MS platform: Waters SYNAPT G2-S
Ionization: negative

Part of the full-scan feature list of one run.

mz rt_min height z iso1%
459.231 9.48 1.9e3 - -
349.202 9.48 1.4e3 - -
896.479 9.48 1.1e3 - -
723.334 9.48 8.5e2 - -
747.563 9.48 8.4e2 - -
874.487 9.50 4.9e3 - -
727.366 9.50 3.2e3 1 46
253.218 9.50 2.1e3 - -
608.320 9.50 2.0e3 - -
636.315 9.50 1.9e3 1 35
922.487 9.50 1.4e3 - -
745.375 9.50 1.3e3 1 59
818.568 9.50 1.1e3 - -
506.287 9.50 1.1e3 - -
898.574 9.50 9.9e2 - -
632.320 9.52 5.8e3 - -
784.515 9.52 4.6e3 - -
610.244 9.52 3.0e3 - -
711.371 9.52 2.9e3 1 36
839.416 9.52 1.5e3 1 48
463.225 9.52 1.4e3 - -
853.574 9.52 1.3e3 - -
793.550 9.52 9.6e2 - -
781.376 9.52 9.2e2 - -
650.329 9.52 9.0e2 - -
743.362 9.52 8.6e2 - -
337.206 9.55 4.8e3 1 18
295.228 9.55 2.8e3 - -
587.355 9.55 2.7e3 - -
878.586 9.55 2.7e3 1 48
876.495 9.55 2.0e3 - -
538.187 9.55 2.0e3 - -
816.555 9.55 1.5e3 - -
833.408 9.55 1.1e3 - -
638.330 9.55 1.0e3 - -
433.236 9.56 5.5e3 1 25
526.315 9.56 3.2e3 - -
433.215 9.56 2.5e3 - -
495.364 9.56 2.3e3 - -
699.336 9.56 2.2e3 - -
267.196 9.56 2.1e3 - -
823.387 9.56 1.8e3 1 49
662.331 9.56 1.1e3 - -
755.360 9.56 1.0e3 - -
879.413 9.56 9.5e2 - -
809.406 9.58 7.1e3 1 44
838.465 9.58 6.7e3 - -
317.212 9.58 3.5e3 - -
816.482 9.58 3.1e3 1 69
795.391 9.58 2.0e3 1 32
837.402 9.58 1.7e3 1 53
283.243 9.58 1.5e3 - -
535.302 9.58 1.4e3 - -
596.298 9.58 1.1e3 - -
841.431 9.58 1.1e3 - -
923.506 9.58 1.0e3 - -
797.407 9.58 8.6e2 - -
903.497 9.58 8.6e2 - -
479.284 9.60 5.2e3 1 24
271.228 9.60 4.0e3 - -
452.277 9.60 1.6e3 - -
657.323 9.60 1.3e3 - -
791.358 9.60 9.1e2 - -
813.402 9.60 9.1e2 - -
858.529 9.62 6.5e3 1 58
1067.606 9.62 5.5e3 1 56
814.465 9.62 5.0e3 - -
684.260 9.62 4.4e3 - -
544.264 9.62 3.9e3 - -
361.133 9.62 3.2e3 - -
792.482 9.62 3.1e3 - -
357.141 9.62 2.7e3 - -
1043.607 9.62 2.2e3 1 68
469.293 9.62 1.7e3 - -
891.483 9.62 1.5e3 - -
307.195 9.63 4.6e3 1 19
580.288 9.63 2.4e3 1 38
737.386 9.63 1.3e3 1 74
435.251 9.65 6.4e3 1 23
660.259 9.65 6.0e3 - -
771.389 9.65 5.6e3 1 38
632.318 9.65 4.5e3 - -
757.376 9.65 2.1e3 - -
613.371 9.65 8.5e2 - -
455.316 9.67 3.8e3 - -
381.231 9.67 3.6e3 - -
608.319 9.67 3.3e3 - -
811.422 9.67 1.4e3 1 56
653.301 9.67 1.2e3 - -
483.314 9.67 1.1e3 - -
687.335 9.67 9.3e2 - -
711.337 9.67 8.8e2 - -
592.264 9.68 5.2e3 1 28
619.404 9.68 4.4e3 1 37
327.232 9.68 3.6e3 - -
622.208 9.68 2.8e3 1 29
464.280 9.68 2.8e3 - -
415.225 9.68 1.6e3 - -
948.496 9.68 1.1e3 - -
593.217 9.68 9.7e2 - -
633.419 9.70 6.4e3 1 37
373.202 9.70 5.5e3 - -
830.496 9.70 4.3e3 1 53
1090.803 9.70 2.4e3 1 59
673.354 9.70 2.1e3 - -
1060.757 9.70 1.7e3 1 60
1086.771 9.70 1.4e3 - -
305.240 9.70 1.2e3 - -
1110.772 9.70 1.2e3 1 83
572.298 9.73 7.5e3 1 33
1062.773 9.73 7.0e3 1 66
684.261 9.73 4.8e3 - -
772.516 9.73 2.7e3 - -
1084.757 9.73 1.6e3 - -
774.517 9.73 1.3e3 - -
594.305 9.73 1.2e3 - -
485.267 9.73 1.2e3 - -
676.346 9.73 1.2e3 - -
643.345 9.73 1.1e3 - -
1114.802 9.73 1.0e3 1 58
860.533 9.73 9.3e2 - -
828.480 9.75 2.9e3 - -
708.486 9.75 2.5e3 1 34
425.257 9.75 1.8e3 - -
797.278 9.75 1.8e3 1 67
879.448 9.75 1.5e3 - -
1088.785 9.75 1.2e3 1 55
1025.558 9.75 1.1e3 - -
953.485 9.75 9.7e2 - -
863.433 9.76 6.0e3 - -
544.264 9.76 5.3e3 - -
779.397 9.76 4.9e3 1 41
737.351 9.76 2.7e3 1 34
405.140 9.76 2.5e3 1 30
699.243 9.76 2.5e3 1 38
594.276 9.76 1.0e3 - -
461.267 9.78 6.9e3 1 27
626.217 9.78 6.3e3 - -
866.453 9.78 2.2e3 - -
781.409 9.78 2.1e3 - -
594.286 9.78 2.0e3 - -
786.404 9.78 1.9e3 1 41
891.459 9.78 1.6e3 - -
695.345 9.78 1.3e3 - -
767.358 9.78 1.0e3 - -
614.333 9.80 7.4e3 - -
810.531 9.80 6.8e3 - -
796.514 9.80 1.0e3 - -
877.434 9.80 9.7e2 - -
469.284 9.80 9.5e2 - -
305.872 9.80 8.5e2 - -
343.228 9.82 4.3e3 - -
489.277 9.82 3.2e3 1 34
270.208 9.82 1.2e3 - -
952.540 9.82 1.1e3 - -
924.485 9.82 1.1e3 - -
507.313 9.82 9.9e2 - -
905.511 9.82 9.0e2 1 55
709.355 9.83 6.4e3 1 36
623.432 9.83 1.6e3 - -
927.519 9.83 1.5e3 1 55
765.342 9.83 1.3e3 - -
1085.759 9.83 9.1e2 - -
271.228 9.85 7.3e3 - -
363.215 9.85 6.9e3 1 23
1052.787 9.85 3.2e3 1 59
584.320 9.85 2.0e3 - -
667.306 9.85 1.9e3 1 36
1088.787 9.85 1.5e3 - -
269.212 9.85 1.3e3 - -
520.376 9.85 1.1e3 - -
374.206 9.85 1.1e3 - -
782.413 9.85 9.4e2 - -
923.516 9.85 8.6e2 - -
548.298 9.87 2.2e3 1 27
351.221 9.87 2.2e3 - -
445.132 9.87 1.7e3 1 29
900.500 9.87 1.3e3 - -
626.859 9.87 1.1e3 - -
937.487 9.87 9.9e2 - -
696.343 9.87 9.5e2 - -
875.490 9.88 3.2e3 - -
430.296 9.88 1.8e3 - -
919.482 9.88 1.6e3 - -
379.224 9.88 1.1e3 - -
983.528 9.88 1.0e3 1 77
851.446 9.88 9.3e2 - -
816.574 9.88 8.8e2 - -
305.834 9.88 8.7e2 - -
464.278 9.91 5.8e3 1 24
417.218 9.91 2.8e3 1 19
795.420 9.91 2.3e3 1 35
341.210 9.91 2.1e3 - -
939.504 9.91 1.4e3 1 54
872.480 9.91 1.2e3 - -
532.264 9.91 1.1e3 - -
736.368 9.91 8.5e2 - -
422.267 9.93 5.4e3 - -
849.436 9.93 4.2e3 - -
423.251 9.93 2.7e3 - -
